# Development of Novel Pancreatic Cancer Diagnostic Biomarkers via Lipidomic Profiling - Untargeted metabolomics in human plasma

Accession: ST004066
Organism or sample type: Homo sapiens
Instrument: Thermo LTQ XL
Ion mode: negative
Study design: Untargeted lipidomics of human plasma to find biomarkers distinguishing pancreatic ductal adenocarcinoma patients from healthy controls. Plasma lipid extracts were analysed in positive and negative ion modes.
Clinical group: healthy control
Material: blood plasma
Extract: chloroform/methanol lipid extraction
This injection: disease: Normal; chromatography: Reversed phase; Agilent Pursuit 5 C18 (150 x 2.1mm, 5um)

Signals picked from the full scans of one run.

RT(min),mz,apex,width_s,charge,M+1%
0.10,91.0,6.6e5,5,-,-
0.15,169.0,6.1e4,36,-,-
0.25,91.0,6.7e5,7,-,-
0.47,91.0,6.3e5,4,-,-
0.54,91.0,1.3e6,3,-,-
0.58,155.0,6.1e4,5,-,-
0.70,91.0,7.8e5,5,-,-
0.71,89.0,7.6e4,24,-,-
0.75,145.1,5.9e4,4,-,-
0.81,187.1,6.3e4,6,-,-
0.85,229.2,5.3e4,7,-,-
0.86,201.1,5.9e4,15,-,-
0.91,187.1,6.7e4,4,-,-
0.95,250.1,5.0e4,7,-,-
0.96,145.1,5.8e4,9,-,-
0.99,91.0,1.8e6,3,-,-
1.01,169.0,5.5e4,20,-,-
1.06,162.8,6.6e5,4,-,-
1.06,160.8,6.3e5,3,-,-
1.06,197.8,4.5e5,3,-,-
1.06,154.9,4.4e5,3,-,-
1.06,195.8,3.5e5,3,-,-
1.08,150.9,1.4e6,3,-,-
1.08,152.9,1.3e6,3,-,-
1.08,268.8,9.8e5,3,-,-
1.08,154.9,4.2e5,4,-,-
1.08,81.0,3.8e5,3,-,-
1.09,94.9,1.5e6,6,-,-
1.09,92.9,1.3e6,7,-,-
1.09,210.8,8.1e5,5,-,-
1.09,208.8,6.8e5,3,-,-
1.09,270.8,6.5e5,3,-,-
1.09,266.8,6.3e5,3,-,-
1.10,215.0,3.9e6,9,-,-
1.10,217.0,1.2e6,10,-,-
1.10,187.0,4.5e5,8,-,-
1.11,220.9,4.0e5,5,-,-
1.14,225.1,2.0e6,10,-,-
1.14,179.1,1.9e6,11,-,-
1.14,209.1,6.9e5,10,-,-
1.14,218.9,4.3e5,5,-,-
1.15,105.0,7.6e5,11,-,-
1.16,103.0,2.2e6,11,-,-
1.17,170.9,5.9e5,10,-,-
1.17,228.9,5.4e5,10,-,-
1.17,199.0,2.8e5,3,-,-
1.22,113.0,3.7e6,8,-,-
1.22,181.0,7.1e5,7,-,-
1.22,238.9,6.3e5,8,-,-
1.22,249.0,5.9e5,5,-,-
1.22,306.9,2.8e5,4,-,-
1.25,157.0,3.4e5,6,-,-
1.27,89.0,4.3e5,11,-,-
1.28,147.0,3.2e5,4,-,-
1.31,167.0,3.7e5,8,-,-
1.31,268.9,2.8e5,14,-,-
1.31,270.8,1.8e5,3,-,-
1.32,266.8,1.7e5,3,-,-
1.33,210.8,3.0e5,13,-,-
1.33,154.9,1.4e5,3,-,-
1.34,150.9,5.1e5,18,-,-
1.35,152.9,4.7e5,17,-,-
1.36,367.2,7.3e5,3,-,-
1.36,129.1,6.1e5,5,-,-
1.36,187.0,2.2e5,15,-,-
1.39,197.8,5.9e5,22,-,-
1.39,195.8,4.6e5,21,-,-
1.39,171.1,3.9e5,5,-,-
1.39,199.8,3.0e5,21,-,-
1.44,164.8,3.0e5,18,-,-
1.45,162.8,8.8e5,22,-,-
1.45,160.8,8.5e5,21,-,-
1.45,369.2,7.5e5,7,-,-
1.45,336.2,2.2e5,3,-,-
1.46,138.0,2.7e5,5,-,-
1.60,242.2,8.2e5,8,-,-
1.60,278.2,3.4e5,7,-,-
1.63,91.0,2.3e6,4,-,-
1.66,410.2,4.8e6,21,1,22
1.66,412.2,1.5e6,21,-,-
1.72,164.9,1.5e5,3,-,-
1.79,420.2,5.6e6,12,1,25
1.79,374.2,6.6e5,12,-,-
1.79,413.2,3.4e5,15,-,-
1.79,239.1,2.9e5,6,-,-
1.79,164.9,1.7e5,8,-,-
1.88,199.8,1.7e5,22,-,-
1.88,154.9,1.4e5,36,-,-
2.08,293.2,2.4e6,10,1,18
2.08,329.2,8.0e5,11,1,19
2.08,191.1,4.7e5,9,-,-
2.08,351.1,2.9e5,9,-,-
2.08,239.1,2.9e5,9,-,-
2.13,91.0,1.7e6,4,-,-
2.13,257.8,2.6e5,28,-,-
2.13,164.9,2.4e5,11,-,-
2.24,221.8,1.2e5,15,-,-
2.25,255.8,2.5e5,31,-,-
2.25,164.9,1.9e5,49,-,-
2.25,219.8,1.7e5,17,-,-
